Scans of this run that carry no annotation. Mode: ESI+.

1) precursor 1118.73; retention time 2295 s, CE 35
# +++ (20-50%)
485.45	559.63	746.10	778.55	855.40
# ++++ (50-100%)
765.67	823.17	890.84	1061.42	1100.29	1103.19

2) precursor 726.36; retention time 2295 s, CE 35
# ++ (5-20%)
450.82	455.40	567.38	581.82	708.42
# +++ (20-50%)
531.32	553.18	589.28	608.59	626.56	628.72	667.41	703.30
# ++++ (50-100%)
609.29	613.37	627.34	685.29	707.38

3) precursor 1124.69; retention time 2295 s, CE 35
# + (0-5%)
994.54	1038.63
# ++ (5-20%)
995.68	1105.72
# +++ (20-50%)
1106.67
# ++++ (50-100%)
1065.64	1066.63

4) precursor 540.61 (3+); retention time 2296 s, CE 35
# ++ (5-20%)
300.34	350.60	441.54	444.26	469.22	485.30	495.46	581.34	675.96
# +++ (20-50%)
259.10	428.43	458.56	476.16	512.51	523.38
# ++++ (50-100%)
453.58	490.39	522.31

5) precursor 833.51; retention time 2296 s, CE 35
# ++ (5-20%)
289.47	694.99	715.57	724.51	734.29	752.39	785.26	808.67	814.60	816.53
# +++ (20-50%)
541.37	702.48	758.67	802.32	810.38	815.38
# ++++ (50-100%)
573.40	809.71

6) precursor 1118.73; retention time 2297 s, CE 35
# ++ (5-20%)
666.29
# +++ (20-50%)
506.41	655.54	682.29	725.06	781.59	794.41	1086.64	1091.81
# ++++ (50-100%)
854.56	943.11	1028.50	1045.97	1101.09

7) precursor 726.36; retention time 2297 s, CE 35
# ++ (5-20%)
241.41	308.23	469.26	489.63	499.52	508.87	510.88	529.34	610.25	628.38	658.19	707.44
# +++ (20-50%)
608.53	609.46	685.55	708.32
# ++++ (50-100%)
613.52	627.37

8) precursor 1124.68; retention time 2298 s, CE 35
# + (0-5%)
1038.70	1096.68
# ++ (5-20%)
994.54	995.60	1105.67
# +++ (20-50%)
1106.62
# ++++ (50-100%)
1065.64	1066.68

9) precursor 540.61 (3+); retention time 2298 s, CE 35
# +++ (20-50%)
233.05	250.57	352.30	364.32	392.08	411.51	451.23	469.75	479.04	482.14	491.12	498.10	512.30
# ++++ (50-100%)
481.29	509.58	523.44	540.49	736.51

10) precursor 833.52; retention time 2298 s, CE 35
# +++ (20-50%)
317.19	541.32	548.14	583.60	735.10	751.32	758.49	787.29	792.41	801.85	808.50	811.91	814.99	819.50	824.98
# ++++ (50-100%)
573.47	809.90	810.88

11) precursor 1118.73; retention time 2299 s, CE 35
# ++ (5-20%)
459.16	681.50	819.07	869.40
# +++ (20-50%)
330.99	501.09	671.31
# ++++ (50-100%)
858.44	1090.93

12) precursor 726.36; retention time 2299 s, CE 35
# ++ (5-20%)
315.51	372.17	392.52	417.34	446.18	448.44	489.65	614.44	628.43	630.06	679.63
# +++ (20-50%)
608.35	685.33	707.48	708.37
# ++++ (50-100%)
609.31	613.47	627.50

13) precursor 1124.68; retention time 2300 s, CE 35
# + (0-5%)
994.65	1096.74
# ++ (5-20%)
995.62	1105.66
# +++ (20-50%)
1106.72
# ++++ (50-100%)
1065.69	1066.65

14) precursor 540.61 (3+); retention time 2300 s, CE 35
# ++ (5-20%)
206.02	232.19	341.31	350.36	452.01	481.20	494.95	505.35	513.55	679.99	936.73
# +++ (20-50%)
356.11	368.93	379.25	453.52	736.96
# ++++ (50-100%)
736.35

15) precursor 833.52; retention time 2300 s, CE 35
# +++ (20-50%)
317.29	573.07	618.16	686.78	735.68	743.37	759.06	774.96	780.30	783.02	810.53	818.54	819.54
# ++++ (50-100%)
541.37	573.67	702.66	809.73	815.44

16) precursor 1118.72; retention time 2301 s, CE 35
# +++ (20-50%)
761.13	1101.04
# ++++ (50-100%)
671.46	799.66	947.80	956.73	1086.73

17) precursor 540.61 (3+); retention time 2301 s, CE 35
# ++ (5-20%)
170.97	311.12	378.15	449.42	462.19
# +++ (20-50%)
215.01	239.64	286.07	309.01	340.47	408.38	418.64	431.45	470.52	611.79	736.93
# ++++ (50-100%)
466.46	522.41

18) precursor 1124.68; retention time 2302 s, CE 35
# ++ (5-20%)
994.61	995.64
# +++ (20-50%)
1105.64	1106.71
# ++++ (50-100%)
1065.70	1066.66

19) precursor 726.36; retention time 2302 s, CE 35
# ++ (5-20%)
220.24	253.18	367.65	402.14	441.39	535.37	563.36	612.82	702.47	726.52
# +++ (20-50%)
608.56	609.31	614.40	628.40	685.21	707.52
# ++++ (50-100%)
613.46	627.44

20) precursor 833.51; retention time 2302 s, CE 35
# ++ (5-20%)
606.22	647.09	701.92	722.84	727.46	763.52	771.07	782.18
# +++ (20-50%)
317.28	541.36	671.39	694.84	702.98	802.06	810.14	810.83
# ++++ (50-100%)
573.34	815.48

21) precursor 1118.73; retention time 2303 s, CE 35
# ++ (5-20%)
734.62	1020.97
# +++ (20-50%)
830.18
# ++++ (50-100%)
492.47	665.47

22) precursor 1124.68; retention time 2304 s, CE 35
# + (0-5%)
994.60
# ++ (5-20%)
995.61	1105.68
# +++ (20-50%)
1106.61
# ++++ (50-100%)
1065.63	1066.62

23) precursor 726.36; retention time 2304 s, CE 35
# ++ (5-20%)
429.31	469.55	499.30	514.35	538.31	554.31	564.40	584.63	588.48	614.51	628.36	707.40
# +++ (20-50%)
453.25	608.48	609.27	708.44
# ++++ (50-100%)
613.50	627.42

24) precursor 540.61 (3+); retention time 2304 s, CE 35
# +++ (20-50%)
167.15	344.83	378.08	409.17	421.28	424.01	438.20	485.65	505.94
# ++++ (50-100%)
387.01	419.52	481.05	496.36	504.39	522.24	523.02	736.49	872.31

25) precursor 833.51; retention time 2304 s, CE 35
# ++ (5-20%)
317.25	473.27	541.30	553.22	591.64
# +++ (20-50%)
365.18	399.43	572.65	573.41	681.23	702.52	759.09	759.89	800.94	810.77	812.63	815.12
# ++++ (50-100%)
809.51

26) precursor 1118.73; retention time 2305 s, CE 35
# ++ (5-20%)
1082.69
# +++ (20-50%)
827.46	930.72	956.43	989.20	1023.46
# ++++ (50-100%)
648.40	655.01	684.32	776.01	864.39

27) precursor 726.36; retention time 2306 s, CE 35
# ++ (5-20%)
315.48	445.10	462.31	475.84	553.22	564.32	571.40	584.37	612.27	635.72	702.68	708.12
# +++ (20-50%)
608.20	609.31	627.24	685.33	707.09
# ++++ (50-100%)
613.46

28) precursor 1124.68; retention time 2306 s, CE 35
# ++ (5-20%)
994.57	995.59
# +++ (20-50%)
1105.69	1106.67
# ++++ (50-100%)
1065.63	1066.61

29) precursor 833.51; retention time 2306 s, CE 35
# ++ (5-20%)
483.56	523.47	541.39	555.16	577.11	603.40	662.26	815.65
# +++ (20-50%)
629.42	735.60	752.62	759.10	793.01	801.46	815.05	818.96
# ++++ (50-100%)
573.44	809.77

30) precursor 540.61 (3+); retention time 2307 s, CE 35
# ++++ (50-100%)
736.62

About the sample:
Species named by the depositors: Brassica oleracea var. capitata
MS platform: LTQ-FT (Thermo Fisher Scientific)
Run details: treatment: 0t compost; tissue: leaf; cultivar: YR Seisyun; organism: Brassica oleracea var. capitata
Study: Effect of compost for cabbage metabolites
